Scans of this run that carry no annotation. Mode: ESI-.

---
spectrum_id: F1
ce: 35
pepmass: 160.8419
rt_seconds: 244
mz: [103.075, 104.986, 132.981, 160.842]
intensity: [0.12, 0.18, 0.16, 1.00]

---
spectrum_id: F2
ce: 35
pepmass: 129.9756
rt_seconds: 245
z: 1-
mz: [61.988]
intensity: [1.00]

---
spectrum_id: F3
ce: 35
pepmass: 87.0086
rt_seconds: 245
mz: [55.834, 56.352, 56.407, 61.393, 62.005, 78.755, 84.196, 87.008]
intensity: [0.86, 0.80, 0.92, 0.95, 0.86, 0.98, 0.91, 1.00]

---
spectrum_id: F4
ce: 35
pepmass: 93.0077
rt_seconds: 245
mz: [60.007, 64.367, 81.137]
intensity: [0.83, 1.00, 0.81]

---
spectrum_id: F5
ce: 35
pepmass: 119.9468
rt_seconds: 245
mz: [54.255, 59.489, 61.510, 61.988, 67.859, 73.380, 76.651, 81.491, 92.985, 112.521]
intensity: [0.08, 0.10, 0.07, 1.00, 0.10, 0.09, 0.08, 0.09, 0.08, 0.09]

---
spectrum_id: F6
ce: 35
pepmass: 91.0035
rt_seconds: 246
mz: [50.876, 50.908, 52.073, 55.774, 58.448, 61.762, 64.280, 82.907, 87.500]
intensity: [0.96, 0.88, 1.00, 0.89, 0.80, 1.00, 0.85, 0.93, 0.86]

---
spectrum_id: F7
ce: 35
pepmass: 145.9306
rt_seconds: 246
mz: [51.038, 61.988, 63.822, 70.725, 110.960, 115.506, 125.667]
intensity: [0.34, 1.00, 0.34, 0.34, 0.33, 0.36, 0.32]

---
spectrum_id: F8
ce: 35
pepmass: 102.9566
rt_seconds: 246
mz: [55.634, 59.450, 68.029, 86.647, 98.527]
intensity: [0.86, 1.00, 0.93, 0.92, 0.99]

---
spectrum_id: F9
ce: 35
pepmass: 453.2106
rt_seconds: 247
mz: [55.979, 112.985, 163.938, 324.974, 453.210]
intensity: [0.33, 1.00, 0.35, 0.34, 0.49]

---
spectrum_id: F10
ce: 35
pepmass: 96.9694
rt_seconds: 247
mz: [54.089, 54.124, 55.600, 77.639, 78.959, 79.957]
intensity: [0.07, 0.06, 0.06, 0.06, 1.00, 0.55]

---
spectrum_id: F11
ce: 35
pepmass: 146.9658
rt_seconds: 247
mz: [61.988]
intensity: [1.00]

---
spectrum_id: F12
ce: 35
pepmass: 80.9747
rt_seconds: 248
mz: [52.419, 53.680, 53.921, 64.588, 75.306, 75.815]
intensity: [0.92, 1.00, 0.94, 0.97, 0.96, 0.88]

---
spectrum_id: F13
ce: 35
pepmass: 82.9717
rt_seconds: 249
mz: [53.146, 61.054, 71.096, 74.573, 76.054]
intensity: [0.94, 0.78, 1.00, 0.89, 0.92]

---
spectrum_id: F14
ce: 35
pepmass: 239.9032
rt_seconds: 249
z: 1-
mz: [61.988, 92.083, 151.016, 187.896]
intensity: [1.00, 0.94, 0.87, 0.85]

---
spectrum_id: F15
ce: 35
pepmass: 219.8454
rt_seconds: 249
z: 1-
mz: [63.958, 122.864, 126.145, 129.867, 161.052, 161.209, 212.987, 219.846]
intensity: [0.41, 0.51, 0.55, 1.00, 0.44, 0.45, 0.50, 0.60]

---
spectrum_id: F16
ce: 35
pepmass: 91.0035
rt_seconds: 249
mz: [50.826]
intensity: [1.00]

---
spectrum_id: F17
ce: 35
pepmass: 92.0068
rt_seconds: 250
mz: [60.360, 62.268, 63.727, 64.057, 65.014, 77.312, 79.548]
intensity: [0.88, 0.96, 1.00, 0.91, 0.90, 0.82, 0.81]

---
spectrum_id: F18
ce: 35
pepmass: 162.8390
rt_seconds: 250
mz: [50.991, 79.901, 101.053, 106.988, 120.120, 162.838]
intensity: [0.17, 0.15, 0.18, 0.16, 0.15, 1.00]

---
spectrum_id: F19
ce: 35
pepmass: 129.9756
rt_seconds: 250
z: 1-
mz: [61.988]
intensity: [1.00]

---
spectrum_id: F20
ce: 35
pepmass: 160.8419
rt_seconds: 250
mz: [55.057, 79.059, 87.077, 89.020, 160.842]
intensity: [0.11, 0.13, 0.13, 0.12, 1.00]

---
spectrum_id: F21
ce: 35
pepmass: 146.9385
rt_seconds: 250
mz: [61.988]
intensity: [1.00]

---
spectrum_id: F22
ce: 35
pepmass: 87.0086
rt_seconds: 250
mz: [50.923, 51.949, 52.245, 54.101, 60.931, 61.450, 75.304, 77.289, 77.555]
intensity: [0.82, 0.82, 1.00, 0.92, 0.92, 0.82, 0.89, 0.86, 0.95]

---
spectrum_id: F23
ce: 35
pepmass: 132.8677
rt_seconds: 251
mz: [53.558, 67.693, 72.244, 83.824, 102.407, 111.661, 132.867]
intensity: [0.32, 0.32, 0.36, 0.34, 0.35, 0.36, 1.00]

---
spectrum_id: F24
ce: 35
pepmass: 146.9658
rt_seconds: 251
mz: [61.988]
intensity: [1.00]

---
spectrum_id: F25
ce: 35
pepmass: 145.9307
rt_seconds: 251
mz: [60.405, 61.988, 62.469, 96.514, 98.281, 100.930, 111.621, 112.032, 123.777, 124.376, 126.780]
intensity: [0.40, 1.00, 0.37, 0.37, 0.32, 0.42, 0.37, 0.34, 0.36, 0.36, 0.36]

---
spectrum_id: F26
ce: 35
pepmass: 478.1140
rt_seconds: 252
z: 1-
mz: [52.029, 128.034, 136.919, 143.046, 226.133, 302.913, 306.076, 395.263, 448.330]
intensity: [0.11, 0.17, 0.11, 0.43, 0.10, 0.11, 1.00, 0.11, 0.11]

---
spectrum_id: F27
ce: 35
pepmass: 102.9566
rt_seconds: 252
mz: [55.804, 56.677, 57.403, 62.061, 66.787, 69.468, 70.852, 79.383, 94.187, 96.389]
intensity: [0.72, 0.78, 0.74, 0.75, 0.82, 0.74, 0.87, 1.00, 0.74, 0.82]

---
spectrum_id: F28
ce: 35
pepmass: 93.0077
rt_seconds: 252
mz: [51.924, 58.586, 68.814, 71.823]
intensity: [1.00, 0.95, 0.89, 0.97]

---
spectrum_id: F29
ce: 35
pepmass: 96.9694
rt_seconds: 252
mz: [52.192, 57.484, 59.605, 64.791, 76.210, 78.959, 79.957]
intensity: [0.07, 0.07, 0.07, 0.07, 0.08, 1.00, 0.66]

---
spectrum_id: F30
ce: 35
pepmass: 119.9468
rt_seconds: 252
mz: [56.004, 61.988, 83.016, 92.968]
intensity: [0.09, 1.00, 0.10, 0.11]

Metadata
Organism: Vibrio cholerae
MS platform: Thermo Fusion Orbitrap
This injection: strain: N16961 background; genotype: wild type; method: rp neg; material: bacterial cells; sample source: Bacterial origin
Title: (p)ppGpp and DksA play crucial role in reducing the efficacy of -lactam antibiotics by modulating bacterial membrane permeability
